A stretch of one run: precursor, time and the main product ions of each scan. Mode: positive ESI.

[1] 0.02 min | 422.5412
130.999 (35), 149.012 (100), 167.025 (64), 413.968 (11), 415.976 (14)

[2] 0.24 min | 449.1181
98.975 (7), 158.996 (7), 161.012 (9), 177.007 (13), 179.023 (9), 221.034 (23), 239.044 (88), 257.055 (43), 267.039 (42), 268.983 (100), 270.974 (9), 285.051 (17), 403.114 (69), 404.116 (11)

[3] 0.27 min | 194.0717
101.007 (53), 112.037 (20), 119.018 (100), 121.017 (18), 131.019 (37), 133.035 (38), 137.030 (33), 139.024 (27), 143.019 (50), 145.035 (41), 149.031 (20), 157.035 (51), 161.029 (52), 175.046 (51)

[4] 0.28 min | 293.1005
98.974 (7), 120.025 (16), 129.031 (30), 134.023 (6), 138.036 (21), 141.031 (8), 147.032 (8), 150.037 (12), 156.037 (26), 165.042 (10), 171.042 (16), 193.055 (17), 202.061 (100), 239.045 (12)

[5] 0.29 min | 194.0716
101.008 (44), 103.028 (16), 113.008 (17), 115.024 (16), 119.018 (100), 131.019 (33), 133.034 (27), 137.030 (34), 139.025 (23), 143.019 (27), 145.034 (30), 157.035 (69), 161.030 (52), 175.045 (43)

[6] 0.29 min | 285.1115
124.036 (9), 133.042 (14), 139.042 (8), 142.048 (11), 148.048 (17), 157.035 (10), 157.053 (8), 163.052 (13), 185.066 (19), 194.072 (100), 195.072 (15), 205.057 (10), 223.067 (25), 241.078 (12)

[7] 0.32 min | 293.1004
98.974 (7), 120.025 (17), 129.031 (32), 138.036 (18), 141.031 (9), 147.031 (7), 150.037 (10), 156.036 (24), 165.042 (12), 171.042 (19), 184.051 (7), 193.055 (19), 202.061 (100), 239.045 (14)

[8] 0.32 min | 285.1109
119.019 (9), 124.037 (11), 133.042 (11), 139.042 (11), 148.046 (19), 157.051 (11), 161.029 (11), 163.053 (15), 185.066 (14), 194.072 (100), 195.071 (16), 202.061 (22), 223.067 (27), 241.076 (16)

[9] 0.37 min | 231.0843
70.063 (19), 96.079 (7), 103.037 (6), 114.055 (14), 120.025 (7), 129.032 (8), 131.017 (6), 142.086 (100), 143.090 (10), 149.029 (9), 149.066 (9), 170.080 (7), 203.078 (11), 229.155 (85)

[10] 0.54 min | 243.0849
107.048 (10), 121.010 (11), 123.043 (7), 131.000 (6), 135.044 (18), 136.052 (21), 149.007 (54), 150.009 (10), 167.016 (32), 182.039 (100), 183.044 (19), 184.044 (6), 188.924 (8), 226.064 (6)

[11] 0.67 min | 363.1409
86.033 (16), 191.025 (7), 203.053 (8), 205.066 (10), 209.033 (8), 219.018 (11), 232.109 (7), 237.032 (11), 255.040 (8), 260.102 (20), 261.111 (8), 278.115 (34), 304.094 (100), 305.096 (16)

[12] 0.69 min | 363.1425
86.034 (16), 113.072 (6), 150.054 (7), 191.022 (8), 203.053 (7), 205.098 (7), 209.032 (7), 237.028 (11), 255.041 (7), 260.103 (31), 278.116 (39), 279.114 (10), 304.095 (100), 305.097 (14)

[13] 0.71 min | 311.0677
131.000 (21), 146.974 (8), 146.996 (9), 149.012 (36), 163.037 (8), 164.985 (100), 167.023 (21), 175.028 (9), 177.006 (8), 183.018 (8), 191.002 (10), 193.038 (9), 237.027 (11), 239.044 (22)

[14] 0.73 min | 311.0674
116.962 (6), 131.002 (22), 146.976 (13), 147.039 (7), 149.012 (47), 164.984 (100), 167.025 (15), 175.028 (9), 191.001 (11), 193.037 (7), 207.019 (6), 221.029 (6), 237.002 (5), 239.044 (18)

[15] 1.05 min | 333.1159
131.000 (7), 149.011 (17), 149.062 (5), 165.044 (4), 167.022 (6), 167.077 (5), 186.993 (8), 333.116 (100)

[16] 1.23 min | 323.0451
116.963 (10), 131.000 (11), 134.973 (19), 136.932 (11), 148.990 (16), 158.975 (8), 162.991 (11), 164.984 (100), 167.024 (10), 202.999 (8), 206.995 (9), 221.013 (10), 230.997 (12), 261.042 (9)

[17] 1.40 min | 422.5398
112.988 (14), 131.001 (100), 134.997 (14), 149.012 (88), 167.021 (41), 277.023 (18), 295.058 (17), 395.958 (15)

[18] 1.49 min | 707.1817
269.082 (8), 295.061 (100), 296.065 (14), 313.072 (13)

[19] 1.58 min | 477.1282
123.044 (7), 185.013 (14), 193.004 (5), 202.043 (6), 203.023 (45), 211.046 (5), 221.034 (100), 222.037 (7), 239.044 (23), 257.034 (6), 329.031 (5), 331.071 (36), 332.075 (5), 349.081 (19)

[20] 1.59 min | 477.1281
123.044 (7), 165.055 (4), 185.012 (13), 202.042 (6), 203.023 (43), 221.034 (100), 222.037 (6), 239.044 (20), 257.034 (6), 329.032 (5), 331.071 (37), 332.074 (5), 349.081 (19)

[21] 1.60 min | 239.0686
101.022 (85), 106.010 (48), 110.975 (33), 115.014 (78), 121.016 (43), 128.985 (43), 133.016 (32), 147.012 (76), 156.018 (66), 156.981 (34), 174.992 (79), 193.002 (100), 203.023 (37), 221.034 (78)

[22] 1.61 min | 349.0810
101.022 (62), 118.979 (43), 123.043 (49), 134.974 (29), 136.989 (30), 147.013 (87), 156.019 (88), 161.028 (50), 170.034 (39), 174.969 (33), 175.002 (58), 193.005 (42), 203.025 (48), 221.034 (100)

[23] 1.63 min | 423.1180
149.012 (6), 185.012 (13), 193.002 (4), 203.024 (48), 221.034 (100), 222.037 (6), 239.044 (22), 249.029 (9), 277.060 (69), 278.065 (8), 331.072 (8), 349.080 (5)

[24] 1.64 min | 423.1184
149.012 (5), 167.023 (5), 185.012 (15), 203.023 (51), 221.033 (100), 222.036 (8), 239.045 (22), 249.028 (9), 277.060 (70), 278.064 (7), 331.071 (8)

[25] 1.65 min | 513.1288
185.012 (17), 203.023 (41), 221.034 (100), 222.038 (6), 239.044 (23), 254.995 (5), 277.062 (15), 311.020 (5), 329.034 (16), 331.070 (44), 332.074 (5), 349.081 (25)

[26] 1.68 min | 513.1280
185.011 (12), 203.024 (48), 221.035 (100), 222.037 (9), 225.027 (7), 239.044 (25), 275.042 (7), 277.060 (70), 278.063 (8), 295.064 (24), 311.025 (12), 329.030 (35), 331.075 (27), 349.085 (20)

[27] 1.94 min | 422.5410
130.999 (19), 149.012 (27), 167.024 (20), 185.012 (8), 203.023 (35), 221.035 (100), 222.037 (8), 239.043 (25), 243.084 (17), 249.028 (8), 249.063 (9), 267.038 (8), 277.062 (52), 295.065 (14)

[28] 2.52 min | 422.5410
108.044 (37), 122.059 (28), 124.086 (86), 131.002 (57), 149.014 (73), 156.013 (68), 167.024 (44), 203.024 (37), 204.044 (93), 221.034 (52), 238.109 (100), 277.059 (60), 302.073 (45), 309.081 (42)

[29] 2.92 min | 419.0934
99.043 (12), 123.116 (25), 149.012 (17), 159.065 (32), 216.123 (100), 217.128 (21), 231.017 (16), 271.050 (17), 279.068 (15), 295.060 (47), 297.074 (11), 323.057 (71), 324.056 (15), 416.231 (14)

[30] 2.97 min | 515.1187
149.098 (6), 207.138 (12), 228.064 (4), 249.057 (10), 267.063 (8), 277.052 (16), 279.066 (5), 295.061 (49), 296.062 (14), 305.048 (5), 321.037 (6), 323.056 (100), 324.059 (20), 339.049 (9)

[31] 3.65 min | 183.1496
72.080 (100), 73.085 (6), 84.016 (5), 93.020 (19), 112.027 (13), 112.991 (6), 116.986 (6), 131.002 (12), 149.010 (11), 167.022 (12)

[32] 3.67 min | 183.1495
69.069 (5), 72.079 (100), 73.082 (5), 82.978 (6), 84.013 (13), 93.019 (51), 112.029 (17), 112.988 (7), 116.964 (5), 128.984 (7), 131.001 (25), 146.996 (5), 149.012 (27), 167.021 (8)

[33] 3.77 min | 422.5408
112.990 (13), 123.047 (13), 131.001 (69), 149.012 (100), 167.022 (52), 203.024 (40), 221.033 (40), 231.018 (12), 239.042 (21), 249.026 (17), 277.058 (36), 278.065 (13), 415.974 (14)

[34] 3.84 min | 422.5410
131.003 (97), 145.049 (16), 147.044 (20), 149.012 (100), 151.011 (13), 153.003 (13), 167.025 (56), 202.107 (23), 203.025 (24), 221.034 (68), 239.042 (32), 277.062 (47), 333.074 (17)

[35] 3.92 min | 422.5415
131.001 (84), 145.049 (17), 149.012 (100), 167.023 (74), 167.070 (51), 203.026 (30), 221.031 (78), 239.042 (17), 277.060 (64), 331.954 (19), 377.021 (17), 393.987 (18), 415.982 (16)

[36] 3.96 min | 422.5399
81.067 (13), 98.975 (21), 107.049 (13), 131.002 (93), 143.096 (12), 149.013 (100), 167.023 (65), 203.021 (20), 221.034 (60), 223.049 (14), 277.061 (49), 347.052 (17), 413.973 (12)

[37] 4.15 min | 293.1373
123.041 (16), 131.001 (55), 131.049 (28), 135.021 (28), 144.026 (60), 149.013 (59), 149.061 (42), 154.030 (18), 159.045 (23), 163.034 (100), 167.024 (21), 172.039 (31), 177.030 (13), 177.054 (59)

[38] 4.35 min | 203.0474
95.048 (5), 105.044 (6), 107.048 (100), 108.053 (10), 120.996 (5), 131.001 (9), 139.009 (5), 149.008 (5), 157.018 (7), 167.019 (5), 175.032 (5), 182.995 (8), 188.985 (6), 197.013 (8)

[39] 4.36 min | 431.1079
107.048 (94), 123.117 (9), 127.041 (8), 137.061 (13), 169.050 (33), 243.017 (12), 247.050 (8), 275.093 (20), 313.035 (21), 314.043 (9), 331.051 (100), 332.052 (22), 349.061 (77), 350.064 (11)

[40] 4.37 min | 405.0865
107.048 (8), 202.106 (6), 207.007 (5), 225.006 (6), 243.018 (10), 263.083 (7), 285.114 (5), 313.041 (23), 331.004 (6), 331.049 (100), 332.057 (21), 349.061 (75), 350.062 (9), 351.070 (5)

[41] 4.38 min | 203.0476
77.037 (7), 93.019 (7), 95.046 (6), 98.974 (5), 107.049 (100), 108.053 (8), 131.002 (6), 146.996 (6), 149.012 (11), 157.018 (5), 167.021 (6), 182.994 (4), 188.986 (4), 197.014 (10)

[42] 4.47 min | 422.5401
98.975 (13), 123.114 (16), 131.002 (64), 149.013 (100), 167.023 (64), 203.023 (26), 221.035 (72), 223.052 (11), 239.048 (14), 277.060 (30)

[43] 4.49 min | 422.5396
98.976 (24), 130.064 (13), 131.001 (66), 149.012 (100), 167.021 (65), 185.008 (14), 202.108 (16), 203.024 (16), 221.033 (47), 223.051 (19), 277.063 (47), 413.976 (17)

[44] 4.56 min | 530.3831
116.104 (6), 383.022 (4), 512.370 (5), 530.384 (100)

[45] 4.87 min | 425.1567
107.048 (27), 131.001 (84), 139.037 (26), 145.051 (20), 149.012 (100), 167.024 (74), 181.048 (44), 193.051 (16), 221.036 (40), 267.983 (17), 277.063 (29), 287.091 (26), 393.973 (21)

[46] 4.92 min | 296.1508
131.003 (8), 133.064 (16), 146.999 (5), 153.042 (9), 162.995 (6), 166.050 (58), 171.005 (9), 180.066 (14), 222.114 (100), 223.121 (6)

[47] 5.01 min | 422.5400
131.001 (61), 149.013 (100), 167.022 (32), 221.033 (31), 239.041 (12), 277.060 (34)

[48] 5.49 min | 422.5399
98.976 (31), 130.999 (100), 149.011 (95), 167.022 (95), 193.001 (20), 221.033 (44)

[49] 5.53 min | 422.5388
131.002 (67), 133.063 (18), 149.012 (100), 167.021 (79), 203.023 (22), 221.030 (29), 223.048 (27)

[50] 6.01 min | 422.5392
98.974 (17), 131.001 (97), 149.013 (100), 167.025 (55), 203.024 (17), 221.035 (17), 330.950 (16)

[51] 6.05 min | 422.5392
131.001 (70), 149.014 (100), 167.024 (62), 221.031 (24), 223.053 (19), 239.042 (17), 240.994 (17), 329.962 (18)

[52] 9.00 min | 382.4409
135.003 (4), 214.253 (4), 382.443 (100)

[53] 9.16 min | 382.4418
381.327 (5), 382.442 (100)

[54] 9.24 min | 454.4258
85.100 (6), 138.128 (53), 139.130 (6), 166.123 (36), 184.133 (76), 185.137 (8), 268.302 (17), 269.301 (5), 270.317 (100), 271.319 (17), 408.421 (31), 409.424 (13), 436.415 (27), 437.417 (11)

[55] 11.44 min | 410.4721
135.002 (13), 179.034 (4), 184.889 (4), 184.981 (14), 410.474 (100)

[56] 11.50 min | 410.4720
135.003 (9), 184.976 (11), 205.071 (5), 410.473 (100)

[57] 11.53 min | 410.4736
135.002 (15), 179.029 (5), 184.980 (21), 186.223 (4), 205.069 (4), 410.473 (100)

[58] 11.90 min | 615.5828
135.004 (8), 179.030 (4), 184.980 (5), 226.955 (3), 615.581 (100)

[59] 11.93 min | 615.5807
135.004 (17), 158.967 (6), 179.031 (5), 184.980 (8), 207.027 (4), 226.947 (4), 256.906 (4), 296.998 (4), 615.581 (100)

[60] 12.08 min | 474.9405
90.975 (5), 132.986 (8), 135.003 (100), 136.006 (4), 158.964 (11), 184.979 (11), 226.951 (8), 227.051 (5), 270.978 (10), 473.341 (12)

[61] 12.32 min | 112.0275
56.964 (20), 57.933 (27), 59.929 (43), 72.935 (66), 74.936 (27), 87.004 (27), 90.948 (63), 93.020 (27), 97.009 (61), 99.947 (100), 101.948 (21), 102.953 (24), 106.013 (36), 107.013 (28)

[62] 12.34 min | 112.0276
56.962 (56), 57.935 (41), 59.930 (39), 72.937 (96), 74.937 (22), 82.978 (30), 87.004 (25), 90.945 (100), 93.019 (52), 97.009 (64), 98.006 (32), 98.976 (43), 99.947 (54), 102.955 (38)

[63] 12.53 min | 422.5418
131.003 (93), 149.013 (100), 167.025 (64), 191.885 (15), 226.893 (14), 234.901 (12), 245.945 (12), 247.910 (14), 393.975 (18)

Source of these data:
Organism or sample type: Malus domestica
MS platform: maXis
Strain: Fuji
Material: apple cider
